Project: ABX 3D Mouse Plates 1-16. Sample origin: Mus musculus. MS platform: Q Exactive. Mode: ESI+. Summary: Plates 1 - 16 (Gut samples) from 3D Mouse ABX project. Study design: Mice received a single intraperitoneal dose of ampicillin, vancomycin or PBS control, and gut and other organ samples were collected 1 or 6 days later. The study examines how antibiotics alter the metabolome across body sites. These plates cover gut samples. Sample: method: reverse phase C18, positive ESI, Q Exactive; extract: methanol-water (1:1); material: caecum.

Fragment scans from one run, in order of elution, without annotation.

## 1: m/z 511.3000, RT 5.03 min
dominant (50-100%): 511.300. minor (4-15%): 86.097, 411.251, 104.107, 283.795, 278.055, 272.924, 53.946.

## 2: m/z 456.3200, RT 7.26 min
dominant (50-100%): 456.321. major (15-50%): 321.277, 115.037.

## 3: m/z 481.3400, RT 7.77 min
dominant (50-100%): 481.344. major (15-50%): 341.307. minor (4-15%): 326.101, 104.107, 57.070.

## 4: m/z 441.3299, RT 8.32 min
dominant (50-100%): 441.330. major (15-50%): 158.034. minor (4-15%): 305.281, 181.797, 68.082.

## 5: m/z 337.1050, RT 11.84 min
dominant (50-100%): 337.105. major (15-50%): 308.900, 218.869. minor (4-15%): 290.878, 232.100, 270.756, 268.117, 214.873, 80.936.
